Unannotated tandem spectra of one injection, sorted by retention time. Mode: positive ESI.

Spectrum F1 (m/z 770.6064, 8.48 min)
770.610 | 100.0
735.515 | 4.9
184.070 | 16.9
59.063 | 7.1

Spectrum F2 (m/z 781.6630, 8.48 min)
781.658 | 100.0
722.503 | 8.3
722.461 | 6.5
721.500 | 2.8
661.532 | 6.2
598.479 | 5.5
509.429 | 0.8
481.376 | 3.8
321.218 | 2.5
184.072 | 2.8
59.062 | 5.1

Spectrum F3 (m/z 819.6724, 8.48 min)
815.717 | 13.4
815.680 | 25.9
801.686 | 44.0
801.661 | 15.7
778.608 | 5.6
764.578 | 24.2
764.553 | 7.0
761.578 | 100.0
760.604 | 4.2
760.577 | 13.9
654.602 | 5.2
640.606 | 14.9
625.375 | 3.8
195.032 | 28.3
187.085 | 6.0
186.078 | 36.0
185.075 | 31.6
184.072 | 92.9

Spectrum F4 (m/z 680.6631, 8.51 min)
680.662 | 100.0
663.553 | 0.8
663.448 | 9.7
662.646 | 1.2
622.607 | 1.2
607.402 | 1.5
607.384 | 0.9
604.597 | 3.9
603.535 | 4.5
575.499 | 1.2
551.326 | 2.1
495.264 | 2.5
435.342 | 1.5
409.335 | 1.0
383.315 | 1.5
381.298 | 12.6
264.268 | 0.9
59.063 | 13.1

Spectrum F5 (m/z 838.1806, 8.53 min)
838.181 | 10.2
834.990 | 2.3
779.610 | 11.2
778.607 | 100.0
655.617 | 7.8
654.613 | 69.0
644.585 | 2.9

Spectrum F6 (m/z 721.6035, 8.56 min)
721.604 | 100.0
719.186 | 0.6
717.584 | 0.8
717.567 | 1.3
661.517 | 2.4
622.613 | 3.1
604.648 | 0.5
604.603 | 12.9
586.604 | 1.7
586.569 | 2.3
580.536 | 2.1
264.266 | 2.7
236.234 | 1.6
59.062 | 12.1

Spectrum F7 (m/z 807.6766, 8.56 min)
807.678 | 100.0
749.625 | 1.4
748.592 | 0.7
748.546 | 3.1
748.498 | 9.3
747.563 | 2.7
624.572 | 1.2
624.493 | 1.3
617.498 | 1.2
576.518 | 1.8
536.441 | 1.7
508.407 | 3.1
493.419 | 3.3
385.283 | 2.0
308.304 | 2.2
185.078 | 0.5
184.072 | 4.7
59.062 | 4.5

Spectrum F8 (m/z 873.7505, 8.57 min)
873.740 | 20.1
837.707 | 1.1
837.671 | 2.2
815.695 | 100.0
814.588 | 1.9
778.610 | 3.3
679.572 | 1.9
654.615 | 3.2
184.072 | 14.1

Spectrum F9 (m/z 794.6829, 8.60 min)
794.674 | 100.0
792.127 | 2.1
699.254 | 2.9
614.647 | 1.3
605.566 | 1.3
605.534 | 1.7
604.547 | 2.3
589.558 | 1.0
521.413 | 1.7
497.408 | 1.6
496.399 | 1.5
495.394 | 13.6
494.388 | 9.7
493.390 | 2.5
493.375 | 0.9
264.265 | 1.2
184.074 | 10.6
100.114 | 6.9

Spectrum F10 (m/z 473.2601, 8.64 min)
473.266 | 100.0
438.286 | 1.5
413.310 | 4.0
413.032 | 2.8
412.954 | 2.8
390.985 | 1.4
311.019 | 1.6
279.216 | 1.5
279.094 | 28.2
267.118 | 2.3
237.083 | 30.2
227.172 | 1.7
222.893 | 1.4
200.062 | 8.2
195.037 | 47.4
152.984 | 1.7
116.967 | 9.0
59.063 | 23.1

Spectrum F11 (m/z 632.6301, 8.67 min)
632.631 | 100.0
630.611 | 1.2
615.607 | 0.9
614.619 | 22.6
366.376 | 1.7
349.359 | 0.7
284.295 | 2.1
268.298 | 1.5
266.285 | 17.9
263.268 | 0.6
263.250 | 0.9
262.267 | 1.3

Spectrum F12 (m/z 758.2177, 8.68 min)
758.218 | 100.0
741.217 | 0.8
503.104 | 10.9
429.083 | 9.2
415.054 | 0.8
415.029 | 3.9
355.069 | 5.2
341.017 | 7.0
299.063 | 4.0
295.099 | 1.8
281.051 | 11.4
266.997 | 1.0
225.043 | 0.9
221.080 | 2.6
207.030 | 1.3
184.072 | 7.0
149.044 | 1.2
147.067 | 1.9

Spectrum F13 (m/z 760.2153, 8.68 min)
760.215 | 100.0
565.099 | 2.1
505.102 | 8.9
504.109 | 3.5
503.114 | 1.7
431.087 | 5.0
429.087 | 3.7
417.033 | 3.0
357.064 | 4.3
356.065 | 1.8
355.073 | 1.9
343.013 | 2.2
341.016 | 2.2
301.056 | 1.6
283.049 | 4.5
282.053 | 3.2
281.050 | 6.4
184.074 | 14.3

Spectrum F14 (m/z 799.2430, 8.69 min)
799.243 | 100.0
796.711 | 3.4
782.568 | 15.1
781.073 | 4.2
760.567 | 4.1
759.542 | 1.7
758.554 | 4.1
717.564 | 4.0
635.592 | 3.0
605.070 | 25.0
587.058 | 4.4
587.044 | 7.0
411.045 | 47.9
393.040 | 2.4
217.018 | 33.6
184.075 | 9.6
59.063 | 9.4

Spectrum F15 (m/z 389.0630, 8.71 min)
389.064 | 8.2
371.056 | 21.0
329.004 | 1.6
195.036 | 100.0
152.989 | 1.9
134.979 | 3.6
116.968 | 26.9

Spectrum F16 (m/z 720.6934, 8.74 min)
720.691 | 100.0
703.491 | 2.8
662.654 | 0.9
660.598 | 2.2
644.644 | 1.3
644.618 | 2.9
579.535 | 22.9
253.258 | 0.6
184.073 | 4.1
59.064 | 7.0

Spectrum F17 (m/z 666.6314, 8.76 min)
666.636 | 55.3
658.616 | 3.6
649.304 | 5.8
648.626 | 100.0
631.588 | 3.6
631.561 | 10.6
631.537 | 2.1
630.617 | 25.1
618.611 | 11.8
369.329 | 2.7
366.371 | 2.2
346.118 | 2.1
339.288 | 6.6
337.270 | 2.1
311.298 | 4.5
282.276 | 5.4
264.270 | 26.3
252.273 | 7.4

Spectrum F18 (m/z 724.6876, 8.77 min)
724.695 | 100.0
707.589 | 10.7
707.480 | 10.7
706.671 | 6.4
689.546 | 4.2
688.657 | 4.2
637.626 | 8.2
619.612 | 28.1
619.592 | 4.0
618.623 | 6.0
612.887 | 2.0
607.627 | 15.9
369.364 | 7.8
369.348 | 14.7
265.273 | 5.3
227.195 | 3.7
59.071 | 1.0
59.063 | 2.5

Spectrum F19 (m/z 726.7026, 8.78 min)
726.705 | 100.0
724.371 | 5.7
709.618 | 29.0
709.584 | 10.3
709.378 | 4.2
691.614 | 11.5
691.596 | 8.3
691.563 | 14.8
668.650 | 22.2
667.504 | 9.5
551.509 | 4.9
523.476 | 16.1
495.436 | 7.4
467.410 | 5.3
453.347 | 7.5
369.355 | 5.1
165.091 | 12.7
59.062 | 9.3

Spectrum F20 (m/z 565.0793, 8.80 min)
565.083 | 12.7
371.054 | 100.0
369.881 | 1.5
353.046 | 4.6
329.008 | 13.4
310.999 | 5.0
294.999 | 1.5
268.950 | 3.3
252.955 | 1.4
195.035 | 24.4
134.980 | 1.2
116.968 | 2.1

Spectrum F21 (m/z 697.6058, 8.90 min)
697.604 | 100.0
679.578 | 1.6
679.429 | 1.7
639.647 | 2.7
637.289 | 0.6
634.620 | 1.5
616.612 | 0.9
600.453 | 0.6
580.529 | 0.6
370.360 | 4.2
369.351 | 3.9
266.270 | 1.0
59.063 | 18.9

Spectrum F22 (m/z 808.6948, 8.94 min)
808.691 | 100.0
791.669 | 9.9
749.563 | 4.9
749.501 | 19.7
748.608 | 88.1
625.508 | 13.6
619.530 | 7.2
577.510 | 8.2
563.466 | 9.8
537.447 | 8.0
535.428 | 20.7
521.455 | 6.9
509.420 | 18.9
507.399 | 4.9
495.439 | 14.5
493.423 | 4.8
432.350 | 9.5
184.074 | 13.5

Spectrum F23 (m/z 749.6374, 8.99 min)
749.633 | 100.0
650.640 | 14.5
632.630 | 48.8
614.629 | 3.1
614.609 | 2.0
602.625 | 0.9
433.356 | 2.3
432.345 | 1.4
282.277 | 1.6
264.268 | 10.2
252.270 | 0.6
59.063 | 9.5

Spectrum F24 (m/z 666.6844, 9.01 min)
666.686 | 100.0
649.305 | 1.1
648.668 | 4.8
648.632 | 3.3
631.563 | 3.6
607.577 | 3.1
369.358 | 3.3
369.341 | 0.6
311.304 | 1.7
298.330 | 0.5
281.247 | 0.8
268.298 | 0.5
59.063 | 12.8

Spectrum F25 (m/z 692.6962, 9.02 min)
692.701 | 100.0
674.647 | 0.9
657.593 | 5.2
657.553 | 0.9
634.645 | 3.7
581.223 | 0.8
59.062 | 11.2

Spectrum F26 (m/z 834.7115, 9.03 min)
834.714 | 100.0
817.683 | 10.7
617.518 | 6.7
603.523 | 3.3
591.495 | 3.6
589.482 | 10.5
577.523 | 2.9
575.503 | 7.2
563.460 | 10.0
561.449 | 12.2
549.486 | 7.3
547.470 | 8.7
537.451 | 11.4
535.432 | 21.6
521.449 | 7.6
357.064 | 2.1
355.064 | 4.0
184.076 | 3.7

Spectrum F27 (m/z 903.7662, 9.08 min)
903.762 | 100.0
900.848 | 1.0
886.700 | 1.5
868.757 | 2.4
844.655 | 1.7
844.620 | 3.9
720.639 | 1.1
709.377 | 11.9
698.645 | 1.0
693.351 | 1.0
606.465 | 1.1
605.482 | 1.0
600.495 | 1.6
253.089 | 1.2
237.082 | 1.0
195.038 | 1.0
184.073 | 1.3
59.063 | 3.0

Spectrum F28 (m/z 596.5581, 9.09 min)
596.565 | 100.0
579.591 | 11.5
579.531 | 2.9
561.546 | 11.3
402.303 | 2.4
402.192 | 4.8
325.320 | 10.7
325.304 | 18.0
323.293 | 97.3
297.281 | 92.5
295.288 | 6.1
295.262 | 22.7
259.059 | 5.8
115.076 | 5.1
95.086 | 3.5
69.071 | 3.0
57.073 | 2.7

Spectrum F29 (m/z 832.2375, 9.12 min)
832.239 | 100.0
600.495 | 2.4
599.515 | 1.3
599.492 | 1.3
572.476 | 1.3
520.426 | 1.6
503.117 | 2.5
429.081 | 2.8
415.040 | 1.4
369.111 | 2.4
355.068 | 22.5
295.095 | 2.5
281.065 | 1.6
281.048 | 5.2
267.016 | 1.2
266.998 | 1.3
221.084 | 4.3
184.074 | 4.0

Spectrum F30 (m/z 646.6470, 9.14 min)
646.645 | 100.0
644.550 | 2.4
628.639 | 11.7
616.633 | 1.0
368.383 | 1.0
325.312 | 0.7
325.297 | 0.7
296.296 | 2.6
292.295 | 4.5
282.281 | 4.2
278.285 | 13.8
266.298 | 0.7
264.269 | 21.4
252.266 | 1.9

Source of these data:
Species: Homo sapiens
Study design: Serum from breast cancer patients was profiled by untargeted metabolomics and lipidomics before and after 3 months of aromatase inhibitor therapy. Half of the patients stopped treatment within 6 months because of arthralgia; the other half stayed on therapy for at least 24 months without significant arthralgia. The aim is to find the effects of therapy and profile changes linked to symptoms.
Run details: material: serum; time: 3 months; treatment: aromatase inhibitor therapy; method: positive mode; clinical group: stopped therapy within 6 months due to arthralgia
Data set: Metabolomics Workbench ST000695 - GNPS - Pilot metabolomics study of aromatase inhibitor associated arthralgias
Repository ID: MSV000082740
